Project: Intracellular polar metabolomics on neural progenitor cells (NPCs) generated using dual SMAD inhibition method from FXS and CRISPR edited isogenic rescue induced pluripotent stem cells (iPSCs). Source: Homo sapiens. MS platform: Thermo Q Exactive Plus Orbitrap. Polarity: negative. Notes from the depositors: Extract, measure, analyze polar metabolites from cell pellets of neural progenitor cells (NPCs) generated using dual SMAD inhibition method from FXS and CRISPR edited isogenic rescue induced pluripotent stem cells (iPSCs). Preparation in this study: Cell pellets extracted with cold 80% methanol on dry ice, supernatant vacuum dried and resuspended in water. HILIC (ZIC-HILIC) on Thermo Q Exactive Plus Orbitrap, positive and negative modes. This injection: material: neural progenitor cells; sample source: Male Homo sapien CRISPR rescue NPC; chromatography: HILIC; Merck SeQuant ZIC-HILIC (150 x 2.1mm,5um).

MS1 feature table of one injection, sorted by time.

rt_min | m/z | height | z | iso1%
0.83 | 174.041 | 1.0e5 | - | -
0.83 | 135.038 | 9.5e4 | - | -
0.83 | 139.061 | 8.5e4 | - | -
0.83 | 154.061 | 8.4e4 | - | -
0.83 | 141.029 | 7.9e4 | - | -
0.83 | 187.081 | 7.6e4 | - | -
0.83 | 126.030 | 7.2e4 | - | -
0.85 | 180.041 | 7.3e4 | - | -
0.85 | 175.025 | 7.1e4 | - | -
0.85 | 124.059 | 6.3e4 | - | -
0.85 | 137.054 | 6.1e4 | - | -
0.88 | 125.071 | 8.7e4 | - | -
0.88 | 170.046 | 7.7e4 | - | -
0.88 | 168.049 | 7.4e4 | - | -
0.88 | 132.039 | 6.5e4 | - | -
0.90 | 219.088 | 7.9e4 | - | -
0.90 | 80.010 | 7.0e4 | - | -
0.92 | 149.071 | 6.9e4 | - | -
0.95 | 123.066 | 1.3e5 | - | -
0.95 | 164.065 | 6.7e4 | - | -
0.95 | 106.048 | 6.6e4 | - | -
0.95 | 167.034 | 6.5e4 | - | -
0.95 | 206.068 | 6.3e4 | - | -
0.95 | 220.083 | 6.2e4 | - | -
0.95 | 169.061 | 6.2e4 | - | -
0.97 | 154.061 | 6.7e4 | - | -
0.97 | 149.082 | 6.6e4 | - | -
0.97 | 187.098 | 6.2e4 | - | -
1.00 | 165.018 | 7.1e4 | - | -
1.00 | 144.019 | 6.9e4 | - | -
1.02 | 130.929 | 8.7e4 | - | -
1.02 | 115.029 | 7.4e4 | - | -
1.04 | 163.050 | 6.3e4 | - | -
1.04 | 162.959 | 6.2e4 | - | -
1.04 | 186.041 | 6.1e4 | - | -
1.07 | 220.101 | 7.4e4 | - | -
1.07 | 116.958 | 7.0e4 | - | -
1.09 | 146.046 | 6.5e4 | - | -
1.09 | 168.049 | 6.3e4 | - | -
1.14 | 133.991 | 6.8e4 | - | -
1.14 | 103.998 | 6.5e4 | - | -
1.19 | 157.013 | 8.1e4 | - | -
1.19 | 114.935 | 7.2e4 | - | -
1.21 | 165.041 | 1.3e5 | - | -
1.21 | 218.068 | 1.2e5 | - | -
1.21 | 170.046 | 1.2e5 | - | -
1.21 | 187.073 | 1.0e5 | - | -
1.21 | 126.027 | 1.0e5 | - | -
1.21 | 127.002 | 9.2e4 | - | -
1.21 | 149.071 | 9.0e4 | - | -
1.21 | 95.984 | 7.7e4 | - | -
1.21 | 215.057 | 7.6e4 | - | -
1.21 | 92.013 | 6.8e4 | - | -
1.24 | 76.003 | 3.3e5 | - | -
1.24 | 204.088 | 1.9e5 | - | -
1.24 | 98.035 | 1.8e5 | - | -
1.24 | 123.030 | 1.4e5 | - | -
1.24 | 137.046 | 1.3e5 | - | -
1.24 | 158.054 | 1.2e5 | - | -
1.24 | 115.029 | 1.2e5 | - | -
1.24 | 197.082 | 1.2e5 | - | -
1.24 | 190.061 | 1.1e5 | - | -
1.24 | 108.032 | 1.1e5 | - | -
1.24 | 172.051 | 1.1e5 | - | -
1.24 | 144.019 | 1.0e5 | - | -
1.24 | 149.054 | 1.0e5 | - | -
1.24 | 151.070 | 9.5e4 | - | -
1.24 | 135.038 | 9.3e4 | - | -
1.24 | 187.098 | 9.2e4 | - | -
1.24 | 149.082 | 9.2e4 | - | -
1.24 | 186.041 | 8.8e4 | - | -
1.24 | 197.057 | 8.6e4 | - | -
1.24 | 141.029 | 8.3e4 | - | -
1.24 | 153.066 | 8.2e4 | - | -
1.24 | 139.014 | 8.2e4 | - | -
1.24 | 125.071 | 8.1e4 | - | -
1.24 | 189.089 | 8.0e4 | - | -
1.24 | 207.088 | 7.9e4 | - | -
1.24 | 204.052 | 7.4e4 | - | -
1.24 | 118.008 | 7.1e4 | - | -
1.24 | 217.084 | 7.0e4 | - | -
1.24 | 107.060 | 7.0e4 | - | -
1.24 | 149.993 | 6.4e4 | - | -
1.26 | 135.066 | 4.0e5 | - | -
1.26 | 162.078 | 3.2e5 | - | -
1.26 | 138.030 | 2.8e5 | - | -
1.26 | 94.003 | 2.5e5 | - | -
1.26 | 146.054 | 2.5e5 | - | -
1.26 | 115.014 | 2.2e5 | - | -
1.26 | 151.061 | 1.8e5 | - | -
1.26 | 100.998 | 1.7e5 | - | -
1.26 | 177.041 | 1.6e5 | - | -
1.26 | 97.003 | 1.6e5 | - | -
1.26 | 94.040 | 1.5e5 | - | -
1.26 | 104.024 | 1.5e5 | - | -
1.26 | 84.019 | 1.3e5 | - | -
1.26 | 79.029 | 1.3e5 | - | -
1.26 | 119.043 | 1.1e5 | - | -
1.26 | 180.077 | 1.1e5 | - | -
1.26 | 218.104 | 1.1e5 | - | -
1.26 | 76.987 | 1.0e5 | - | -
1.26 | 126.030 | 1.0e5 | - | -
1.26 | 217.073 | 9.8e4 | - | -
1.26 | 164.065 | 9.8e4 | - | -
1.26 | 216.052 | 9.5e4 | - | -
1.26 | 122.054 | 9.3e4 | - | -
1.26 | 121.003 | 9.2e4 | - | -
1.26 | 139.061 | 9.1e4 | - | -
1.26 | 220.083 | 9.0e4 | - | -
1.26 | 219.088 | 8.9e4 | - | -
1.26 | 123.066 | 8.8e4 | - | -
1.26 | 168.041 | 8.4e4 | - | -
1.26 | 164.057 | 8.2e4 | - | -
1.26 | 148.070 | 8.1e4 | - | -
1.26 | 154.061 | 8.1e4 | - | -
1.26 | 176.065 | 7.7e4 | - | -
1.26 | 206.068 | 6.7e4 | - | -
1.26 | 124.059 | 6.3e4 | - | -
1.26 | 168.077 | 6.1e4 | - | -
1.28 | 154.086 | 8.9e4 | - | -
1.28 | 146.046 | 8.1e4 | - | -
1.28 | 138.055 | 8.0e4 | - | -
1.28 | 162.959 | 7.4e4 | - | -
1.28 | 180.041 | 6.4e4 | - | -
1.31 | 106.048 | 8.8e4 | - | -
1.31 | 112.003 | 6.7e4 | - | -
1.33 | 73.016 | 1.1e5 | - | -
1.33 | 72.008 | 6.9e4 | - | -
1.33 | 94.976 | 6.2e4 | - | -
1.38 | 156.943 | 1.1e5 | - | -
1.38 | 133.991 | 6.3e4 | - | -
1.40 | 123.901 | 7.8e4 | - | -
1.43 | 139.039 | 6.9e4 | - | -
1.45 | 218.104 | 8.8e4 | - | -
1.45 | 215.093 | 8.3e4 | - | -
1.45 | 140.071 | 6.3e4 | - | -
1.48 | 187.081 | 8.4e4 | - | -
1.48 | 174.041 | 8.3e4 | - | -
1.48 | 122.054 | 7.4e4 | - | -
1.48 | 165.030 | 6.1e4 | - | -
1.50 | 149.993 | 6.1e4 | - | -
1.52 | 138.055 | 7.6e4 | - | -
1.55 | 174.961 | 7.1e4 | - | -
1.55 | 157.086 | 6.9e4 | - | -
1.55 | 143.070 | 6.8e4 | - | -
1.55 | 168.049 | 6.4e4 | - | -
1.57 | 76.003 | 3.8e5 | - | -
1.57 | 94.040 | 1.1e5 | - | -
1.57 | 139.974 | 9.8e4 | - | -
1.57 | 121.059 | 8.8e4 | - | -
1.57 | 149.054 | 8.6e4 | - | -
1.57 | 95.984 | 8.1e4 | - | -
1.57 | 156.066 | 8.0e4 | - | -
1.57 | 127.002 | 7.3e4 | - | -
1.57 | 169.061 | 6.1e4 | - | -
1.57 | 207.088 | 6.1e4 | - | -
1.57 | 167.034 | 6.1e4 | - | -
1.60 | 100.998 | 1.4e5 | - | -
1.60 | 115.014 | 1.2e5 | - | -
1.60 | 180.077 | 8.4e4 | - | -
1.60 | 220.101 | 7.7e4 | - | -
1.60 | 167.045 | 6.5e4 | - | -
1.60 | 162.959 | 6.4e4 | - | -
1.60 | 112.003 | 6.1e4 | - | -
1.62 | 92.032 | 8.8e4 | - | -
1.62 | 96.968 | 8.7e4 | - | -
1.62 | 119.043 | 8.5e4 | - | -
1.62 | 197.082 | 8.1e4 | - | -
1.62 | 146.046 | 8.0e4 | - | -
1.62 | 154.061 | 7.4e4 | - | -
1.62 | 116.958 | 7.3e4 | - | -
1.62 | 219.088 | 7.1e4 | - | -
1.62 | 133.991 | 7.1e4 | - | -
1.62 | 181.051 | 7.0e4 | - | -
1.62 | 164.065 | 6.9e4 | - | -
1.64 | 150.041 | 1.2e5 | - | -
1.64 | 126.027 | 8.9e4 | - | -
1.64 | 157.013 | 7.6e4 | - | -
1.64 | 187.098 | 7.3e4 | - | -
1.64 | 131.043 | 6.9e4 | - | -
1.67 | 139.039 | 7.2e4 | - | -
1.72 | 147.030 | 9.3e4 | - | -
1.72 | 93.044 | 8.2e4 | - | -
1.72 | 103.998 | 7.3e4 | - | -
1.72 | 215.093 | 6.5e4 | - | -
1.76 | 747.519 | 3.9e5 | - | -
1.76 | 773.535 | 2.9e5 | 1 | 42
1.76 | 797.535 | 1.6e5 | - | -
1.76 | 771.520 | 1.4e5 | - | -
1.76 | 795.519 | 1.1e5 | - | -
1.76 | 799.549 | 9.8e4 | - | -
1.76 | 123.901 | 7.9e4 | - | -
1.76 | 321.210 | 7.4e4 | - | -
1.76 | 80.010 | 7.0e4 | - | -
1.79 | 836.545 | 2.8e5 | 1 | 62
1.79 | 808.515 | 2.6e5 | 1 | 51
1.79 | 784.514 | 1.7e5 | - | -
1.79 | 307.195 | 6.2e4 | - | -
1.79 | 353.215 | 6.1e4 | - | -
1.79 | 489.278 | 1.4e5 | 1 | 28
1.79 | 353.200 | 1.2e5 | 1 | 17
1.79 | 337.205 | 9.4e4 | - | -
1.79 | 433.140 | 8.8e4 | 1 | 31
1.79 | 417.769 | 7.5e4 | 2 | 57
1.81 | 812.545 | 5.2e5 | 1 | 43
1.81 | 758.499 | 2.9e5 | 1 | 43
1.81 | 748.527 | 2.8e5 | 1 | 44
1.81 | 393.769 | 2.8e5 | 2 | 39
1.81 | 309.174 | 2.5e5 | 1 | 18
1.81 | 404.761 | 2.0e5 | 2 | 52
1.81 | 861.550 | 1.8e5 | - | -
1.81 | 418.777 | 1.8e5 | 2 | 71
1.81 | 859.535 | 1.6e5 | 1 | 61
1.81 | 913.581 | 1.5e5 | - | -
1.81 | 911.566 | 1.5e5 | - | -
1.81 | 333.171 | 1.2e5 | - | -
1.81 | 136.039 | 9.6e4 | - | -
1.81 | 137.023 | 9.3e4 | - | -
1.81 | 98.396 | 9.1e4 | - | -
1.81 | 127.039 | 8.5e4 | - | -
1.82 | 564.345 | 1.3e5 | 1 | 33
1.82 | 405.769 | 1.2e5 | 2 | 80
1.82 | 409.405 | 9.7e4 | 1 | 34
1.82 | 378.745 | 8.2e4 | 2 | 45
1.82 | 451.452 | 8.0e4 | - | -
1.82 | 397.226 | 6.5e4 | - | -
1.84 | 766.541 | 6.3e5 | 1 | 51
1.84 | 279.164 | 3.0e5 | - | -
1.84 | 392.761 | 2.9e5 | 2 | 52
1.84 | 722.514 | 2.6e5 | 1 | 35
1.84 | 379.753 | 2.5e5 | 2 | 49
1.84 | 750.546 | 2.4e5 | - | -
1.84 | 738.509 | 1.5e5 | - | -
1.84 | 857.519 | 1.5e5 | 1 | 57
1.84 | 833.519 | 1.1e5 | - | -
1.84 | 182.046 | 9.8e4 | - | -
1.84 | 776.560 | 9.3e4 | - | -
1.84 | 90.026 | 8.6e4 | - | -
1.84 | 370.278 | 8.0e4 | - | -
1.84 | 369.301 | 7.3e4 | - | -
1.84 | 132.038 | 7.2e4 | - | -
1.84 | 309.244 | 6.6e4 | - | -
1.84 | 341.270 | 6.4e4 | - | -
1.84 | 283.138 | 6.1e4 | - | -
1.84 | 277.184 | 1.1e5 | - | -
1.84 | 367.358 | 8.9e4 | - | -
1.84 | 507.369 | 6.1e4 | 1 | 43
1.86 | 742.541 | 5.6e5 | - | -
1.86 | 239.060 | 2.2e5 | - | -
1.86 | 740.525 | 1.8e5 | 1 | 47
1.86 | 277.145 | 1.8e5 | 1 | 30
1.86 | 305.249 | 1.3e5 | 1 | 25
1.86 | 137.071 | 1.1e5 | - | -
1.86 | 188.038 | 8.5e4 | - | -
1.86 | 313.079 | 8.1e4 | - | -
1.86 | 321.220 | 8.0e4 | - | -
1.86 | 524.277 | 6.7e4 | 1 | 34
1.86 | 333.280 | 6.6e4 | - | -
1.86 | 269.249 | 2.4e5 | - | -
1.86 | 596.335 | 2.2e5 | 1 | 32
1.86 | 580.339 | 2.0e5 | 1 | 38
1.86 | 312.291 | 1.8e5 | 1 | 20
1.86 | 697.292 | 1.4e5 | 1 | 32
1.86 | 223.028 | 1.3e5 | - | -
1.86 | 291.200 | 1.3e5 | - | -
1.86 | 368.263 | 8.8e4 | - | -
1.86 | 297.280 | 8.7e4 | - | -
1.86 | 535.521 | 8.1e4 | 1 | 35
1.88 | 429.374 | 4.5e5 | 1 | 28
1.88 | 297.243 | 3.7e5 | - | -
1.88 | 388.156 | 2.1e5 | - | -
1.88 | 768.555 | 1.8e5 | - | -
1.88 | 279.233 | 1.8e5 | - | -
1.88 | 342.247 | 1.5e5 | 1 | 20
1.88 | 752.560 | 1.3e5 | - | -
1.88 | 327.254 | 6.5e4 | - | -
1.89 | 253.217 | 3.7e5 | - | -
1.89 | 536.505 | 3.5e5 | 1 | 39
1.89 | 269.131 | 1.8e5 | 1 | 16
1.89 | 313.238 | 1.2e5 | - | -
1.89 | 286.215 | 8.4e4 | - | -
1.91 | 844.572 | 2.7e5 | 1 | 55
1.91 | 714.509 | 2.2e5 | 1 | 49
1.91 | 303.233 | 2.2e5 | 1 | 24
1.91 | 868.572 | 1.6e5 | 1 | 46
1.91 | 144.066 | 1.1e5 | - | -
1.91 | 218.104 | 9.2e4 | - | -
1.91 | 158.054 | 8.8e4 | - | -
1.91 | 270.252 | 7.0e4 | - | -
1.91 | 269.212 | 4.3e5 | 1 | 20
1.91 | 671.466 | 3.6e5 | 1 | 47
1.91 | 645.451 | 3.1e5 | 1 | 42
1.91 | 688.492 | 9.1e4 | - | -
1.91 | 298.247 | 8.5e4 | - | -
1.91 | 389.159 | 7.5e4 | - | -
1.91 | 643.435 | 7.4e4 | 1 | 44
1.91 | 419.257 | 7.1e4 | - | -
1.91 | 336.327 | 6.8e4 | - | -
1.93 | 241.217 | 5.2e5 | 1 | 19
1.93 | 76.003 | 3.8e5 | - | -
1.93 | 94.003 | 3.2e5 | - | -
1.93 | 107.037 | 2.3e5 | - | -
1.93 | 743.544 | 2.3e5 | - | -
1.93 | 98.035 | 2.3e5 | - | -
1.93 | 842.555 | 1.9e5 | 1 | 48
1.93 | 100.998 | 1.9e5 | - | -
1.93 | 870.588 | 1.9e5 | 1 | 47
1.93 | 147.030 | 1.8e5 | - | -
1.93 | 115.014 | 1.6e5 | - | -
1.93 | 295.228 | 1.4e5 | 1 | 30
1.93 | 104.024 | 1.4e5 | - | -
1.93 | 100.003 | 1.2e5 | - | -
1.93 | 252.074 | 1.2e5 | - | -
1.93 | 73.016 | 1.2e5 | - | -
1.93 | 254.221 | 9.1e4 | - | -
1.93 | 293.212 | 6.1e4 | - | -
1.94 | 299.259 | 2.1e5 | 1 | 23
1.94 | 239.201 | 1.4e5 | - | -
1.94 | 669.451 | 7.2e4 | 1 | 44
1.96 | 846.588 | 5.5e5 | 1 | 51
1.96 | 248.080 | 5.5e5 | 2 | 33
1.96 | 673.482 | 5.1e5 | 1 | 42
1.96 | 213.185 | 3.1e5 | - | -
1.96 | 716.525 | 2.5e5 | - | -
1.96 | 790.523 | 2.4e5 | 1 | 38
1.96 | 249.149 | 2.0e5 | 1 | 20
1.96 | 699.498 | 1.9e5 | - | -
1.96 | 816.541 | 1.7e5 | - | -
1.96 | 241.072 | 1.6e5 | - | -
1.96 | 255.197 | 1.1e5 | - | -
1.96 | 872.601 | 9.4e4 | - | -
1.96 | 311.223 | 8.9e4 | - | -
1.96 | 225.185 | 8.2e4 | - | -
1.96 | 239.129 | 7.2e4 | - | -
1.96 | 257.212 | 6.3e4 | - | -
1.96 | 271.228 | 3.2e5 | 1 | 21
1.96 | 355.168 | 1.9e5 | 1 | 21
1.96 | 619.435 | 6.4e4 | - | -
1.98 | 197.154 | 1.7e5 | - | -
1.98 | 263.142 | 1.4e5 | 1 | 29
1.98 | 84.027 | 1.4e5 | - | -
1.98 | 744.553 | 1.3e5 | - | -
1.98 | 385.179 | 2.5e5 | 1 | 27
1.98 | 556.305 | 1.2e5 | 1 | 29
1.98 | 697.482 | 1.2e5 | 1 | 59
1.98 | 558.321 | 9.6e4 | 1 | 40
1.98 | 241.181 | 6.6e4 | - | -
1.98 | 283.192 | 6.6e4 | - | -
1.98 | 233.154 | 6.5e4 | - | -
2.00 | 269.139 | 4.9e5 | 1 | 15
2.00 | 794.555 | 4.4e5 | 1 | 43
2.00 | 205.159 | 4.3e5 | - | -
2.00 | 265.108 | 1.7e5 | - | -
2.00 | 265.157 | 1.4e5 | - | -
2.00 | 717.528 | 1.3e5 | - | -
2.00 | 183.138 | 1.2e5 | - | -
2.00 | 78.958 | 1.1e5 | - | -
2.00 | 180.077 | 1.1e5 | - | -
2.00 | 186.041 | 8.4e4 | - | -
2.00 | 225.149 | 8.3e4 | - | -
2.00 | 556.341 | 8.2e4 | 1 | 45
2.00 | 150.041 | 8.2e4 | - | -
2.00 | 83.032 | 8.2e4 | - | -
2.00 | 254.104 | 8.1e4 | - | -
2.00 | 223.134 | 7.6e4 | - | -
2.00 | 195.138 | 7.5e4 | - | -
2.00 | 385.166 | 7.4e4 | - | -
2.00 | 234.064 | 6.1e4 | - | -
2.01 | 528.274 | 1.8e5 | 1 | 31
2.01 | 647.466 | 1.2e5 | 1 | 36
2.03 | 185.154 | 2.9e5 | - | -
2.03 | 362.172 | 1.7e5 | 1 | 19
2.03 | 554.326 | 2.6e5 | 1 | 30
2.03 | 532.340 | 1.2e5 | 1 | 29
2.05 | 185.082 | 4.8e5 | - | -
2.05 | 135.030 | 4.7e5 | - | -
2.05 | 209.154 | 4.6e5 | - | -
2.05 | 89.013 | 3.7e5 | - | -
2.05 | 162.078 | 3.6e5 | - | -
2.05 | 203.093 | 3.4e5 | - | -
2.05 | 196.062 | 3.3e5 | - | -
2.05 | 211.133 | 2.9e5 | - | -
2.05 | 142.040 | 2.7e5 | - | -
2.05 | 169.051 | 2.4e5 | - | -
2.05 | 226.073 | 2.0e5 | - | -
2.05 | 170.046 | 1.8e5 | - | -
2.05 | 122.071 | 1.7e5 | - | -
2.05 | 229.084 | 1.7e5 | - | -
2.05 | 117.045 | 1.7e5 | - | -
2.05 | 252.100 | 1.6e5 | - | -
2.05 | 79.029 | 1.6e5 | - | -
2.05 | 115.029 | 1.5e5 | - | -
2.05 | 126.018 | 1.5e5 | - | -
2.05 | 108.032 | 1.5e5 | - | -
2.05 | 158.054 | 1.5e5 | - | -
2.05 | 97.003 | 1.4e5 | - | -
2.05 | 257.115 | 1.4e5 | - | -
2.05 | 218.068 | 1.3e5 | - | -
2.05 | 99.044 | 1.3e5 | - | -
2.05 | 190.061 | 1.3e5 | - | -
